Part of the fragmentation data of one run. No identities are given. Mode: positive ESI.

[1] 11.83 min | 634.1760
87.0497: 3
117.0950: 5
158.9682: 14
226.9540: 20
417.7689: 4
431.2818: 5
438.2964: 4
467.3081: 5
475.3119: 3
482.3146: 4
496.3394: 3
631.4025: 8
632.4095: 3
634.1762: 100

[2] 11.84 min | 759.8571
117.0948: 5
402.2602: 5
431.2803: 5
447.2914: 4
460.2999: 6
467.3091: 5
489.3229: 6
496.3316: 4
518.3431: 5
525.3531: 5
737.5037: 5
740.1758: 6
740.5090: 8
759.8561: 100

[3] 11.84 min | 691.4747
117.0958: 59
133.0894: 45
175.1354: 51
216.9268: 62
226.9553: 73
410.2584: 48
496.8336: 51
540.3506: 46
554.3719: 50
688.9584: 78
689.2119: 98
689.4557: 100
689.7107: 45
691.4731: 58

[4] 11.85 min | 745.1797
409.2679: 8
438.2877: 8
467.3110: 10
496.3280: 8
525.3486: 7
621.4164: 7
725.4993: 74
725.8343: 86
726.1666: 51
726.4993: 26
726.8367: 9
737.5031: 8
741.5124: 11
745.1794: 100

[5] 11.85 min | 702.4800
117.0955: 32
175.1357: 30
226.9541: 100
447.2850: 23
511.3360: 23
621.4164: 28
679.4655: 25
693.4547: 24
698.9542: 40
699.4508: 42
699.9588: 28
700.2118: 31
700.4655: 27
702.4733: 40

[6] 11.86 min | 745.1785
409.2688: 7
438.2893: 8
447.2922: 7
467.3114: 10
496.3323: 6
525.3518: 7
554.3696: 6
679.4581: 7
725.4969: 57
725.8315: 56
726.1675: 30
726.5048: 14
737.5028: 7
745.1790: 100

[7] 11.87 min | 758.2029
117.0956: 83
175.1371: 84
409.2658: 100
431.2821: 80
433.2778: 71
438.2909: 75
447.2949: 73
460.2987: 67
467.3080: 69
489.3212: 87
505.3295: 66
549.3613: 65
621.4158: 65
740.1765: 85

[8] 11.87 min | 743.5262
389.2509: 9
438.2892: 14
467.3109: 11
496.3317: 11
679.4597: 10
725.4981: 55
725.8311: 61
726.1677: 35
726.5046: 11
740.1744: 69
740.5077: 100
740.8419: 65
741.1786: 34
741.5067: 15

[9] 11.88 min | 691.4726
115.0806: 50
133.0902: 66
175.1367: 46
226.9557: 77
446.2791: 55
447.2891: 49
475.3031: 59
496.3265: 47
563.3694: 58
583.3912: 44
688.9574: 69
689.2105: 81
689.4462: 100
689.7121: 53

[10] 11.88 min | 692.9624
81.0362: 7
117.0955: 9
157.1247: 7
175.1353: 8
226.9570: 9
388.2442: 8
417.2690: 8
439.2808: 7
468.3086: 7
505.3223: 8
554.3740: 8
689.4530: 8
691.4607: 12
692.9622: 100

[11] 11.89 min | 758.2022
117.0954: 90
157.1261: 74
175.1370: 71
402.2588: 74
409.2671: 69
438.2885: 65
460.3044: 100
467.3091: 85
489.3222: 61
491.3194: 65
496.3288: 66
518.3444: 71
525.3489: 60
737.4967: 63

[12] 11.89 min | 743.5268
117.0954: 24
409.2696: 26
438.2874: 28
447.2951: 19
467.3100: 27
496.3311: 29
525.3504: 19
725.4970: 52
725.8325: 59
726.1675: 38
740.1747: 59
740.5059: 100
740.8422: 68
741.1783: 30

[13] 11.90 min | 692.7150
117.0959: 7
226.9556: 6
417.2633: 5
439.2849: 5
453.2906: 5
467.3131: 5
496.3332: 5
497.3176: 5
525.3533: 5
526.3422: 5
613.4092: 5
678.4523: 5
689.4556: 6
692.7136: 100

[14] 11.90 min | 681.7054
175.1364: 4
446.2852: 4
475.3065: 4
511.3332: 4
555.3641: 5
562.3692: 4
584.3828: 5
591.3922: 5
678.2054: 9
678.4105: 4
678.4527: 7
678.7077: 6
679.4631: 7
681.7074: 100

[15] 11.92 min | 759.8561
117.0953: 5
402.2617: 4
409.2675: 4
431.2801: 4
438.2899: 4
460.3026: 6
467.3106: 5
489.3241: 4
496.3313: 4
505.3347: 4
518.3451: 4
525.3546: 5
665.4453: 4
759.8552: 100

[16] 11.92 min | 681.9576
410.2574: 6
417.2636: 6
424.2725: 6
468.2940: 8
482.3168: 5
504.3245: 6
512.3286: 5
555.3611: 5
591.3875: 7
635.4152: 6
678.4075: 6
678.4606: 7
679.4542: 7
681.9584: 100

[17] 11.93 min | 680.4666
117.0959: 26
388.2435: 22
417.2624: 19
482.3094: 20
497.3201: 28
676.9537: 23
677.2101: 36
677.4114: 100
677.7061: 27
677.9472: 33
678.1989: 51
678.4192: 54
678.4537: 65
680.4698: 25

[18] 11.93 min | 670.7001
388.2435: 6
405.2463: 6
417.2672: 7
446.2873: 6
475.3081: 5
504.3305: 6
526.3430: 5
533.3444: 5
540.3589: 5
667.1985: 21
667.4464: 24
667.6949: 14
667.9501: 6
670.7009: 100

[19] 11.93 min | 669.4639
133.0895: 17
158.9677: 25
226.9540: 39
417.2637: 18
665.9543: 42
666.2071: 82
666.4579: 98
666.7068: 38
666.9502: 68
667.1112: 13
667.1962: 100
667.4478: 67
667.6970: 33
667.9570: 13

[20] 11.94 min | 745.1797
380.2482: 6
409.2683: 8
438.2891: 9
447.2932: 7
467.3089: 10
467.8110: 6
496.3312: 8
525.3530: 6
621.4175: 6
679.4590: 6
725.4990: 7
725.8323: 7
737.5010: 8
745.1797: 100

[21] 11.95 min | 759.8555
117.0957: 3
157.1255: 3
402.2602: 3
431.2801: 4
438.2882: 4
460.3030: 4
467.3103: 5
489.3236: 5
496.3300: 4
518.3440: 3
525.3508: 3
547.3618: 3
723.4844: 3
759.8552: 100

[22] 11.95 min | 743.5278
380.2490: 65
389.2532: 55
409.2686: 89
438.2887: 99
447.2936: 78
467.3084: 100
496.3304: 77
505.3338: 54
525.3500: 61
554.3707: 63
621.4161: 59
679.4612: 83
737.5016: 73
740.5041: 95

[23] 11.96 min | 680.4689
117.0958: 21
175.1364: 27
226.9541: 26
417.2674: 25
431.2733: 32
468.2999: 23
512.3344: 23
591.3952: 24
613.9106: 21
677.2128: 26
677.4065: 100
677.4651: 38
678.2090: 23
678.4128: 42

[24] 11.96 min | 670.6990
87.0503: 4
99.0857: 5
417.2670: 5
460.3007: 4
475.3060: 4
504.3301: 6
555.3623: 4
591.3880: 4
656.4412: 4
667.1998: 10
667.4459: 11
667.6990: 6
667.7895: 5
670.7002: 100

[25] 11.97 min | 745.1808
380.2478: 5
389.2519: 5
409.2685: 8
438.2895: 10
447.2943: 6
467.3100: 9
496.3306: 8
505.3337: 6
525.3510: 7
554.3727: 5
563.3762: 5
679.4594: 6
737.5009: 7
745.1796: 100

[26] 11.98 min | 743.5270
380.2476: 62
389.2522: 62
409.2664: 76
438.2917: 92
447.2944: 79
467.3093: 100
496.3297: 84
505.3366: 63
525.3497: 66
563.3766: 64
621.4169: 72
679.4606: 71
737.5014: 96
740.5001: 64

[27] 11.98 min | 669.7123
117.0947: 18
158.9683: 20
226.9545: 39
432.2680: 17
475.3094: 19
497.3185: 26
540.3607: 20
666.2056: 100
666.4567: 83
666.7091: 77
666.9484: 41
667.1954: 43
667.4382: 57
667.7872: 18

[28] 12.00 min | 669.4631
158.9682: 24
175.1364: 21
226.9542: 59
446.2876: 18
475.3111: 18
505.3288: 18
665.9550: 56
666.2065: 87
666.4586: 100
666.7057: 67
666.9542: 56
667.1951: 24
667.4436: 47
667.6951: 23

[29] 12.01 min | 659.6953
216.9246: 5
380.2433: 6
438.2834: 5
447.2907: 6
453.2968: 6
467.3156: 6
468.3012: 5
475.3095: 5
511.3342: 6
554.3693: 6
656.1907: 19
656.4405: 17
656.6871: 13
659.6946: 100

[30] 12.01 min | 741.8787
380.2489: 61
409.2687: 87
438.2892: 95
447.2917: 79
467.3113: 100
467.8125: 53
496.3309: 85
505.3339: 59
525.3512: 72
554.3713: 55
563.3764: 50
621.4190: 61
679.4601: 61
737.5005: 83

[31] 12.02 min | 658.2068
117.0955: 20
216.9260: 31
402.2509: 21
438.2931: 33
489.3251: 21
504.3277: 29
555.3625: 23
562.3656: 26
569.3845: 23
583.4062: 22
655.9326: 71
656.1912: 100
656.4419: 88
656.6865: 43

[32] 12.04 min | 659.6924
117.0965: 6
158.9688: 6
216.9255: 7
226.9550: 6
395.2543: 7
417.2632: 6
424.2726: 8
453.2908: 7
467.3070: 6
482.3210: 5
656.1899: 9
656.4370: 15
656.6895: 6
659.6930: 100

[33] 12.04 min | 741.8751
117.0953: 49
380.2476: 52
389.2516: 57
409.2683: 82
438.2888: 100
447.2927: 73
467.3094: 86
496.3309: 82
505.3344: 63
525.3498: 72
554.3729: 51
621.4183: 58
679.4592: 65
737.5011: 81

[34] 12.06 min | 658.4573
117.0969: 49
158.9671: 39
216.9269: 65
226.9558: 71
417.2666: 48
424.2693: 46
467.3174: 47
482.3215: 39
511.3444: 52
554.3770: 43
613.4120: 42
655.9446: 100
656.1896: 81
656.4376: 89

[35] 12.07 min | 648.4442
117.0952: 8
158.9691: 7
226.9556: 8
467.3139: 9
475.3038: 7
547.3637: 6
644.9336: 20
645.1837: 26
645.4348: 25
645.6895: 16
645.9421: 7
646.1919: 8
646.4312: 15
648.4410: 100

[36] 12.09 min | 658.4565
117.0960: 88
158.9687: 81
226.9558: 67
417.2649: 76
438.2901: 74
453.2928: 63
482.3255: 87
511.3424: 100
540.3613: 84
541.3549: 59
554.3763: 75
621.4208: 71
655.9438: 80
656.1908: 80

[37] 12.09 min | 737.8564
117.0960: 95
175.1370: 82
233.1776: 65
389.2538: 73
409.2703: 100
438.2910: 81
447.2947: 92
467.3130: 99
496.3307: 86
505.3370: 93
525.3539: 75
563.3759: 80
621.4191: 86
679.4645: 85

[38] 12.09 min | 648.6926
226.9568: 5
409.2689: 5
417.2693: 5
453.2988: 6
460.3097: 5
467.3113: 6
482.3138: 5
525.3558: 6
645.1834: 11
645.4365: 9
645.6777: 12
645.9393: 5
646.9349: 5
648.6907: 100

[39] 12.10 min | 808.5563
99.0848: 4
117.0964: 6
409.2691: 4
446.2876: 6
447.2989: 4
467.3120: 5
475.3079: 4
496.3332: 4
504.3267: 6
525.3531: 4
745.1782: 4
759.5218: 4
759.8584: 7
808.5568: 100

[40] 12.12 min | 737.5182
117.0957: 100
175.1361: 72
233.1778: 55
380.2478: 48
389.2537: 72
409.2694: 64
438.2918: 61
447.2923: 98
467.3120: 66
496.3307: 55
505.3345: 67
563.3757: 83
621.4205: 59
679.4599: 70

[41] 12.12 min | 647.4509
117.0953: 36
380.2494: 27
388.2468: 23
395.2525: 29
438.2935: 31
467.3096: 23
496.8380: 28
547.3643: 25
644.9331: 43
645.1425: 25
645.1813: 78
645.4370: 100
645.6841: 44
645.9484: 27

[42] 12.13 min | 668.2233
117.0939: 27
226.9541: 38
389.2463: 31
438.2953: 28
467.3068: 27
496.3304: 36
525.3523: 40
554.8728: 27
583.3926: 26
648.6907: 40
665.9539: 57
666.2067: 100
666.4574: 79
666.7030: 44

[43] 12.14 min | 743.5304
117.0960: 60
380.2484: 58
389.2537: 62
409.2692: 77
438.2901: 96
447.2956: 86
467.3112: 100
496.3324: 83
505.3358: 70
525.3528: 62
563.3794: 61
621.4199: 71
679.4608: 84
737.5038: 91

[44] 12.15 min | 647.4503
117.0952: 54
409.2681: 57
431.2842: 68
446.2856: 70
447.2946: 56
505.3314: 54
511.8491: 46
554.3714: 65
563.3764: 55
583.3935: 48
621.4213: 57
644.9373: 90
645.1819: 100
645.4309: 74

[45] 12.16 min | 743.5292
117.0957: 65
380.2484: 60
389.2527: 64
409.2692: 83
438.2893: 99
447.2938: 79
467.3106: 100
496.3306: 91
505.3354: 77
525.3522: 71
563.3768: 66
621.4178: 66
679.4602: 79
737.5026: 89

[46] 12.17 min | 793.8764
117.0951: 5
395.2542: 5
424.2767: 5
438.2921: 6
453.2948: 6
467.3121: 5
482.3196: 6
511.3352: 6
540.3583: 5
737.5048: 5
744.8472: 9
745.1818: 8
745.5148: 8
793.8787: 100

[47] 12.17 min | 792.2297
117.0960: 66
175.1365: 43
233.1806: 43
419.2626: 43
424.2733: 43
438.2922: 58
447.2939: 50
467.3116: 61
511.3365: 48
569.3812: 53
709.4698: 48
744.8453: 78
745.1808: 100
745.5115: 61

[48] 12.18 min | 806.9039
117.0962: 93
157.1263: 67
175.1364: 100
233.1769: 54
389.2545: 57
409.2728: 58
446.2868: 67
447.2948: 62
496.3317: 62
525.3522: 51
533.8513: 56
563.3770: 50
679.4621: 59
795.5422: 61

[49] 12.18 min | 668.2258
409.2696: 41
447.2871: 26
467.3141: 25
496.3336: 37
525.3524: 32
554.3801: 25
563.3687: 34
583.3941: 27
648.4407: 33
648.6851: 28
665.9579: 45
666.2061: 100
666.4551: 76
666.7125: 49

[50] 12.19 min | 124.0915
83.0661: 33
105.0500: 5
107.0662: 18
121.0940: 12
122.1013: 18
124.0914: 100

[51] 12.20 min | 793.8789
117.0950: 4
157.1274: 4
409.2713: 4
424.2762: 5
438.2895: 5
453.2969: 4
467.3122: 4
482.3179: 6
496.3309: 5
511.3370: 4
744.8452: 6
745.1796: 14
745.5148: 6
793.8783: 100

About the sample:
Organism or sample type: Mus musculus
Mass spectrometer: impact
Study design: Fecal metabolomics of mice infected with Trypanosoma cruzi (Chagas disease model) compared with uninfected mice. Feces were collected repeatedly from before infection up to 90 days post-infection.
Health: healthy
Method: LC-MS C18 positive ESI, maXis Impact
Latitude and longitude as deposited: 32.84 N, 117.26 W
Infection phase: post
Material: feces
Extract: 50% methanol
Time: day 64 post-infection
Treatment: uninfected control
